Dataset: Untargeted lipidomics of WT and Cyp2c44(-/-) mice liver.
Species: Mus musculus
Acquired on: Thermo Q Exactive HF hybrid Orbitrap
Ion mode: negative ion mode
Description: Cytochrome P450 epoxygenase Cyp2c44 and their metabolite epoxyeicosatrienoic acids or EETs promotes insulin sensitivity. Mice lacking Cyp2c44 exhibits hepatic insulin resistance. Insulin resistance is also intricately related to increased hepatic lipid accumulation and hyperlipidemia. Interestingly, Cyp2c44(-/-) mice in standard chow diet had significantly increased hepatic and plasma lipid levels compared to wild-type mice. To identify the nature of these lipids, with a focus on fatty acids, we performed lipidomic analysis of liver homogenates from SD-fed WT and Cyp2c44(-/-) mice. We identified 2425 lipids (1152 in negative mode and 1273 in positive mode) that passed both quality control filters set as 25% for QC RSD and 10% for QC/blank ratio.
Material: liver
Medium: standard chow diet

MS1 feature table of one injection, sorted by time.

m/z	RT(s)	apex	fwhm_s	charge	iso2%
341.197	24	1.7e5	19	-	-
305.125	24	1.7e5	17	-	-
220.111	24	1.7e5	18	-	-
309.171	24	1.7e5	19	-	-
229.145	24	1.6e5	19	-	-
347.172	24	1.6e5	20	-	-
239.202	24	1.5e5	18	-	-
281.176	24	1.5e5	19	-	-
251.202	24	1.5e5	18	-	-
353.161	24	1.3e5	18	-	-
237.186	24	1.3e5	18	-	-
272.200	24	1.3e5	18	-	-
317.197	24	1.3e5	16	-	-
255.249	24	1.2e5	19	-	-
221.103	24	1.2e5	16	-	-
343.177	24	1.2e5	20	-	-
255.246	24	1.2e5	19	-	-
249.098	24	1.1e5	16	-	-
281.213	24	1.1e5	18	-	-
347.135	24	1.0e5	20	-	-
509.312	24	1.0e5	16	-	-
225.113	25	1.2e6	19	-	-
211.098	25	8.7e5	19	-	-
211.134	25	8.4e5	19	1	-
241.108	25	7.0e5	19	1	-
243.124	25	5.6e5	19	1	-
201.077	25	5.4e5	19	-	-
287.223	25	4.7e5	19	-	-
235.098	25	4.5e5	19	-	-
327.218	25	4.1e5	19	1	-
206.131	25	3.9e5	18	-	-
283.192	25	3.9e5	19	-	-
257.139	25	3.7e5	19	-	-
277.145	25	3.6e5	19	-	-
313.130	25	3.5e5	17	1	-
267.160	25	2.9e5	19	-	-
215.129	25	2.6e5	19	-	-
228.101	25	2.6e5	18	-	-
311.151	25	2.5e5	19	-	-
243.087	25	2.5e5	19	-	-
329.234	25	2.4e5	19	-	-
331.140	25	2.4e5	20	-	-
257.176	25	2.3e5	19	-	-
329.125	25	2.3e5	17	-	-
245.103	25	2.1e5	19	-	-
293.140	25	2.0e5	18	-	-
331.177	25	2.0e5	19	-	-
275.114	25	2.0e5	19	-	-
229.072	25	1.9e5	17	-	-
225.186	25	1.8e5	18	-	-
310.216	25	1.8e5	18	-	-
345.229	25	1.7e5	19	-	-
245.139	25	1.7e5	18	-	-
359.208	25	1.7e5	19	1	-
212.093	25	1.7e5	18	-	-
267.088	25	1.6e5	18	-	-
401.291	25	1.5e5	19	-	-
447.312	25	1.5e5	16	1	-
215.056	25	1.5e5	16	-	-
212.106	25	1.4e5	18	-	-
463.307	25	1.3e5	18	-	-
375.203	25	1.3e5	18	-	-
359.135	25	1.3e5	17	-	-
243.160	25	1.2e5	20	-	-
369.156	25	1.2e5	19	-	-
291.146	25	1.2e5	19	-	-
319.156	25	1.2e5	18	-	-
493.318	25	1.2e5	16	-	-
345.120	25	1.1e5	19	-	-
477.322	25	1.0e5	18	-	-
295.228	26	1.1e6	19	1	-
239.129	26	1.1e6	19	1	-
327.255	26	1.0e6	20	-	-
223.098	26	9.1e5	19	1	-
237.113	26	8.7e5	19	1	-
213.113	26	8.6e5	19	-	-
285.207	26	8.5e5	19	-	-
313.239	26	6.9e5	19	-	-
205.124	26	6.5e5	19	-	-
261.150	26	6.2e5	19	1	-
271.228	26	5.8e5	21	1	-
325.239	26	5.6e5	20	1	-
265.145	26	5.4e5	18	-	-
329.270	26	5.4e5	20	1	-
227.093	26	5.4e5	19	-	-
277.218	26	5.4e5	20	-	-
221.082	26	5.3e5	19	-	-
481.354	26	5.2e5	18	-	-
251.129	26	5.2e5	19	-	-
209.082	26	5.2e5	19	-	-
257.103	26	5.1e5	19	1	-
249.150	26	4.7e5	19	-	-
215.093	26	4.7e5	19	-	-
269.249	26	4.7e5	18	1	-
301.203	26	4.6e5	17	-	-
247.134	26	4.6e5	19	-	-
201.113	26	4.6e5	19	1	76
311.224	26	4.6e5	19	-	-
205.087	26	4.5e5	19	-	-
263.129	26	4.5e5	19	-	-
269.140	26	4.3e5	19	-	-
271.119	26	4.1e5	19	-	-
205.108	26	4.0e5	15	-	-
229.108	26	3.9e5	19	-	-
273.135	26	3.7e5	19	-	-
329.161	26	3.5e5	19	-	-
213.150	26	3.4e5	19	-	-
269.103	26	3.4e5	19	-	-
283.155	26	3.4e5	19	-	-
253.145	26	3.4e5	19	-	-
315.255	26	3.3e5	18	-	-
293.213	26	3.3e5	19	-	-
287.114	26	3.0e5	17	-	-
309.208	26	3.0e5	19	-	-
345.156	26	3.0e5	20	-	-
203.144	26	2.9e5	18	-	-
375.276	26	2.9e5	20	-	-
295.119	26	2.8e5	19	-	-
479.338	26	2.6e5	16	1	-
313.166	26	2.5e5	19	-	-
227.165	26	2.5e5	19	-	-
219.088	26	2.4e5	17	-	-
327.146	26	2.4e5	19	-	-
217.108	26	2.3e5	20	-	-
217.124	26	2.2e5	18	-	-
265.108	26	2.1e5	18	-	-
343.140	26	2.1e5	17	-	-
495.333	26	2.0e5	18	-	-
415.322	26	1.9e5	18	-	-
339.145	26	1.9e5	19	-	-
331.250	26	1.9e5	19	-	-
241.072	26	1.8e5	19	-	-
311.114	26	1.8e5	17	-	-
299.260	26	1.8e5	29	-	-
226.054	26	1.8e5	18	-	-
283.228	26	1.8e5	19	-	-
325.166	26	1.7e5	19	-	-
261.134	26	1.7e5	19	-	-
275.166	26	1.7e5	18	-	-
315.182	26	1.7e5	17	-	-
243.139	26	1.6e5	18	-	-
333.156	26	1.6e5	20	-	-
303.109	26	1.6e5	18	-	-
227.056	26	1.6e5	18	-	-
303.219	26	1.5e5	16	-	-
431.317	26	1.5e5	18	-	-
339.182	26	1.5e5	18	-	-
234.157	26	1.4e5	18	-	-
277.109	26	1.4e5	18	-	-
258.184	26	1.4e5	16	-	-
287.187	26	1.4e5	19	-	-
355.177	26	1.3e5	19	-	-
303.161	26	1.3e5	18	-	-
214.109	26	1.3e5	16	-	-
307.192	26	1.3e5	18	-	-
275.150	26	1.3e5	19	-	-
210.090	26	1.2e5	18	-	-
367.176	26	1.2e5	18	-	-
319.229	26	1.2e5	21	-	-
315.218	26	1.2e5	17	-	-
211.170	26	1.2e5	18	-	-
305.162	26	1.2e5	19	-	-
259.155	26	1.2e5	19	-	-
399.167	26	1.2e5	16	-	-
228.205	26	1.2e5	18	-	-
217.087	26	1.1e5	18	-	-
284.200	26	1.1e5	16	-	-
261.098	26	1.1e5	19	-	-
248.143	26	1.1e5	18	-	-
361.224	26	1.1e5	19	-	-
247.119	26	1.1e5	19	-	-
234.075	26	1.1e5	18	-	-
204.096	26	1.1e5	15	-	-
259.082	26	1.1e5	17	-	-
293.104	26	1.1e5	16	-	-
383.172	26	1.1e5	21	-	-
355.141	26	1.0e5	20	-	-
235.134	27	5.8e5	19	1	-
253.108	27	5.3e5	19	-	-
312.232	27	4.9e5	18	-	-
291.160	27	4.0e5	18	1	-
225.150	27	3.3e5	19	-	-
225.077	27	3.2e5	19	-	-
251.093	27	2.9e5	18	-	-
259.134	27	2.1e5	18	-	-
319.192	27	1.6e5	18	-	-
357.192	27	1.6e5	19	-	-
231.124	27	1.5e5	19	-	-
371.172	27	1.2e5	19	-	-
208.106	27	1.2e5	18	-	-
233.082	27	1.2e5	18	-	-
305.176	29	1.2e6	21	1	-
210.060	29	8.9e5	16	-	-
278.226	29	7.5e5	18	-	-
233.118	29	2.9e5	19	-	-
231.088	29	2.3e5	17	-	-
321.171	29	1.9e5	18	-	-
309.135	29	1.8e5	18	-	-
311.975	29	1.7e5	19	-	-
238.122	29	1.7e5	18	-	-
233.103	29	1.5e5	19	-	-
203.093	30	1.1e6	16	-	-
239.093	30	5.5e5	19	-	-
297.135	30	4.6e5	19	1	-
215.144	30	4.4e5	18	-	-
237.150	30	4.3e5	19	-	-
231.139	30	4.0e5	16	-	-
283.119	30	3.6e5	19	-	-
217.072	30	2.5e5	17	-	-
251.166	30	2.5e5	19	-	-
237.077	30	2.5e5	18	-	-
273.098	30	2.3e5	17	-	-
232.147	30	2.1e5	18	-	-
221.155	30	2.1e5	18	-	-
271.155	30	2.0e5	19	-	-
222.126	30	1.8e5	18	-	-
285.098	30	1.7e5	19	-	-
273.171	30	1.7e5	17	-	-
323.151	30	1.6e5	19	-	-
261.113	30	1.6e5	18	-	-
325.130	30	1.4e5	19	-	-
226.117	30	1.4e5	20	-	-
236.106	30	1.3e5	18	-	-
285.171	30	1.3e5	19	-	-
220.148	30	1.2e5	18	-	-
213.186	30	1.2e5	18	-	-
339.254	30	1.2e5	18	-	-
206.095	30	1.1e5	18	-	-
385.187	30	1.1e5	20	-	-
307.119	30	1.0e5	18	-	-
293.176	30	1.0e5	19	-	-
217.160	31	7.8e5	18	-	-
211.062	31	3.5e5	20	-	-
255.160	31	2.9e5	17	-	-
271.192	31	2.2e5	17	-	-
271.170	31	1.7e5	16	-	-
245.118	31	1.7e5	18	-	-
271.082	31	1.6e5	17	-	-
253.072	31	1.3e5	16	-	-
291.124	31	1.3e5	18	-	-
326.831	37	1.2e6	13	1	30
404.847	37	1.9e5	13	-	-
298.836	37	1.5e5	12	-	-
324.836	37	1.5e5	13	-	-
386.842	37	1.1e5	19	-	-
210.885	38	4.4e5	30	-	-
232.764	38	3.5e5	25	-	-
212.882	38	3.2e5	29	-	-
230.767	38	1.9e5	25	-	-
476.777	38	1.2e5	15	-	-
234.762	39	2.4e5	25	-	-
316.802	43	1.9e5	17	1	65
225.898	54	2.7e5	29	-	-
207.837	55	1.0e5	16	-	-
217.866	57	1.5e5	28	-	-
215.869	57	2.4e5	27	-	-
205.840	58	1.0e5	17	-	-
231.932	72	6.0e5	27	-	-
326.904	77	3.5e5	12	-	-
462.879	77	2.6e5	10	-	-
530.866	77	2.0e5	10	-	-
666.840	77	1.4e5	8	-	-
394.891	78	5.2e5	10	-	-
651.871	78	5.0e5	6	-	-
213.016	78	4.5e5	9	-	-
766.854	78	3.9e5	7	-	-
787.846	78	3.8e5	7	1	-
834.841	78	2.9e5	4	-	-
889.827	78	2.6e5	4	-	-
842.788	78	2.4e5	5	-	-
868.834	78	2.3e5	5	-	-
469.915	78	2.2e5	7	-	-
630.879	78	2.1e5	5	-	-
363.068	78	2.1e5	8	-	-
1080.784	78	2.0e5	4	-	-
976.762	78	1.9e5	4	-	-
263.098	78	1.9e5	8	-	-
965.802	78	1.7e5	6	-	-
448.840	78	1.7e5	7	-	-
691.381	78	1.7e5	7	-	-
598.853	78	1.6e5	9	-	-
539.024	78	1.4e5	7	-	-
754.354	78	1.1e5	5	-	-
910.775	78	1.1e5	5	-	-
928.836	79	1.2e6	7	1	-
876.822	79	1.1e6	8	1	11
526.856	79	1.1e6	8	-	-
730.818	79	1.1e6	8	1	40
458.868	79	1.1e6	8	-	-
662.830	79	9.9e5	8	1	42
594.842	79	9.8e5	8	-	-
798.806	79	7.9e5	8	1	49
918.807	79	7.0e5	7	-	-
690.879	79	6.6e5	7	-	-
944.810	79	6.2e5	8	-	-
996.824	79	5.8e5	7	1	-
568.840	79	5.8e5	8	-	-
636.827	79	5.6e5	7	-	-
704.815	79	5.3e5	8	-	-
758.867	79	5.3e5	7	-	-
688.834	79	5.2e5	8	1	-
698.866	79	5.2e5	7	-	-
753.852	79	5.2e5	7	1	-
432.866	79	5.2e5	8	-	-
719.859	79	5.1e5	7	1	-
685.865	79	5.1e5	7	-	-
756.822	79	5.0e5	8	1	-
596.840	79	4.9e5	8	-	-
824.810	79	4.7e5	7	1	-
934.781	79	4.7e5	5	-	-
732.859	79	4.4e5	7	-	-
528.853	79	4.3e5	8	-	-
772.802	79	4.3e5	7	-	-
620.846	79	4.2e5	8	-	-
800.848	79	4.0e5	7	-	-
727.846	79	4.0e5	7	-	-
502.850	79	4.0e5	8	-	-
570.837	79	3.9e5	7	-	-
484.871	79	3.9e5	9	-	-
392.878	79	3.9e5	8	-	-
826.855	79	3.9e5	7	-	-
622.891	79	3.7e5	7	-	-
821.840	79	3.7e5	7	-	-
761.839	79	3.7e5	7	1	-
335.062	79	3.7e5	9	-	-
706.813	79	3.7e5	7	-	-
986.794	79	3.7e5	5	-	-
333.939	79	3.6e5	8	-	-
892.797	79	3.5e5	7	-	-
795.833	79	3.5e5	7	-	-
664.872	79	3.4e5	7	-	-
434.862	79	3.4e5	8	-	-
774.800	79	3.3e5	5	-	-
366.875	79	3.2e5	7	-	-
840.790	79	3.1e5	7	-	-
416.884	79	3.1e5	8	-	-
1012.798	79	2.8e5	7	-	-
855.834	79	2.8e5	4	-	-
659.858	79	2.7e5	7	1	-
902.829	79	2.7e5	6	-	-
617.877	79	2.6e5	7	-	-
923.822	79	2.5e5	5	-	-
908.776	79	2.5e5	5	-	-
829.827	79	2.5e5	5	-	-
1002.768	79	2.4e5	5	-	-
748.837	79	2.3e5	5	1	-
720.790	79	2.3e5	7	-	-
1064.812	79	2.2e5	7	-	-
960.785	79	2.2e5	7	-	-
725.374	79	2.1e5	4	-	-
863.820	79	2.0e5	5	-	-
706.853	79	2.0e5	7	-	-
254.906	79	1.9e5	8	-	-
1054.782	79	1.9e5	4	-	-
897.814	79	1.9e5	6	-	-
1028.771	79	1.9e5	5	-	-
894.841	79	1.8e5	6	-	-
816.825	79	1.8e5	4	-	-
801.351	79	1.7e5	4	-	-
814.781	79	1.7e5	5	-	-
936.777	79	1.6e5	4	-	-
722.830	79	1.6e5	7	-	-
395.958	79	1.6e5	5	-	-
265.951	79	1.6e5	8	-	-
746.793	79	1.5e5	5	-	-
327.970	79	1.5e5	8	-	-
720.360	79	1.4e5	5	2	-
431.055	79	1.3e5	8	-	-
858.762	79	1.3e5	4	-	-
583.883	79	1.2e5	5	-	-
542.830	79	1.2e5	7	-	-
734.827	79	1.2e5	6	-	-
654.844	79	1.2e5	4	-	-
762.343	79	1.1e5	4	2	-
607.010	79	1.1e5	7	-	-
390.881	80	7.6e5	8	-	-
500.853	80	6.3e5	8	-	-
322.894	80	6.0e5	8	-	-
866.794	80	5.9e5	8	1	44
364.878	80	5.6e5	8	-	-
296.891	80	5.4e5	8	-	-
460.866	80	4.0e5	8	-	-
693.851	80	3.5e5	5	-	-
298.888	80	3.4e5	7	-	-
638.825	80	3.2e5	7	-	-
324.891	80	3.0e5	8	-	-
237.038	80	2.9e5	8	-	-
401.926	80	2.7e5	8	-	-
428.962	80	2.6e5	8	-	-
920.805	80	2.4e5	7	-	-
680.850	80	2.2e5	5	-	-
584.814	80	2.1e5	7	-	-
516.827	80	2.0e5	5	-	-
774.842	80	1.9e5	5	-	-
678.805	80	1.9e5	7	-	-
652.801	80	1.9e5	7	-	-
788.777	80	1.8e5	7	-	-
338.994	80	1.8e5	7	-	-
632.923	80	1.7e5	4	-	-
790.775	80	1.7e5	5	-	-
